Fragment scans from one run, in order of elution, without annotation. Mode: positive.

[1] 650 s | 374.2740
<MZ>105.0722 147.1106 157.0956 166.1660 175.1360 221.1954 232.0865 239.0258 251.9622 275.1746 289.1554 292.2026 312.2360 315.3086 333.2738 334.0502 356.2187 359.1990</MZ>
<rel>1000 256 256 603 269 423 282 321 244 256 282 333 346 256 359 269 333 321</rel>

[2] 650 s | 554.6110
<MZ>133.0749 133.0890 152.0719 168.0038 243.0646 257.1354 282.9116 321.1685 325.0234 376.4324 385.1813 385.9202 432.0995 439.1745 468.3141 482.0221 518.5312 546.8369</MZ>
<rel>526 474 386 491 474 526 439 386 526 439 684 403 421 701 631 544 614 1000</rel>

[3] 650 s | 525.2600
<MZ>133.0899 177.1190 189.1513 246.0634 250.1546 259.2294 305.1132 310.7050 365.1106 385.1792 413.1681 414.2115 419.7337 420.1306 444.1540 445.1703 467.3178 484.2496</MZ>
<rel>1000 801 347 320 601 641 334 400 347 854 320 521 507 320 974 441 868 347</rel>

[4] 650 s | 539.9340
<MZ>89.0595 103.0781 139.1523 163.1013 178.1157 224.9899 231.1612 297.9925 338.1537 339.6949 371.1697 395.9163 441.2639 454.1388 459.2630 499.2803 504.3668 529.7954</MZ>
<rel>709 1000 361 722 569 375 333 861 375 375 750 375 500 389 805 458 361 361</rel>

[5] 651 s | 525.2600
<MZ>80.0522 185.1989 247.0638 251.0396 284.0463 349.2271 350.2538 385.1847 443.1406 444.1465 444.1697 467.2832 479.2615 484.2559 485.3299 496.3177 496.3318 508.7563</MZ>
<rel>202 190 252 368 184 196 209 1000 227 344 350 221 215 239 245 202 221 184</rel>

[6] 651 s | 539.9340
<MZ>115.0773 133.0842 174.1403 187.8951 190.0878 195.1182 242.2531 243.1230 313.2571 340.0902 375.3238 401.1569 416.9263 428.2215 456.2634 486.3871 529.2958 535.4235</MZ>
<rel>583 1000 688 521 667 437 583 500 729 542 583 646 958 521 500 500 896 479</rel>

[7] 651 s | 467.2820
<MZ>385.1774 386.1808</MZ>
<rel>1000 157</rel>

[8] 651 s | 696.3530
<MZ>57.0346 101.0927 105.0718 133.0861 135.1084 157.1211 178.1109 470.1714 471.0770 589.3212 613.1061 651.1596 653.8481 666.3650 666.8723 667.3716 674.3337 681.7520</MZ>
<rel>429 337 935 888 317 497 531 531 459 357 419 337 327 367 765 1000 572 388</rel>

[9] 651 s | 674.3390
<MZ>105.0691 133.0853 147.0815 223.1247 273.0896 454.0859 511.2324 554.6434 556.3215 591.0899 600.3402 621.0509 644.3602 644.8550 645.3527 652.3152 652.3444 657.4902</MZ>
<rel>1000 276 153 355 281 177 202 370 256 158 271 301 567 434 227 306 723 192</rel>

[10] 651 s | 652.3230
<MZ>87.0457 105.0713 133.0875 178.1137 193.1152 225.1330 273.1118 359.1366 398.9529 478.2573 597.6265 620.8492 622.8176 622.8428 623.3696 630.3096 637.7311 644.2878</MZ>
<rel>274 1000 492 283 264 264 274 264 283 246 383 319 292 593 839 846 301 328</rel>

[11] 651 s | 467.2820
<MZ>385.1783 386.1810</MZ>
<rel>1000 199</rel>

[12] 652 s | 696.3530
<MZ>105.0671 115.0781 133.0823 133.0999 134.0890 177.1124 312.3190 329.1911 389.1761 395.1705 512.5689 578.8271 655.1760 666.3658 666.8626 674.3291 674.3566 674.8376</MZ>
<rel>696 411 404 383 248 291 468 262 291 255 319 532 418 673 1000 270 631 352</rel>

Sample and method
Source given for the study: cover crops
Preparation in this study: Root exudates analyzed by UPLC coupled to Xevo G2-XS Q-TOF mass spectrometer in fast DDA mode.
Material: root exudate
Study: CoverCrop RootExudates LCMS/MS DDA
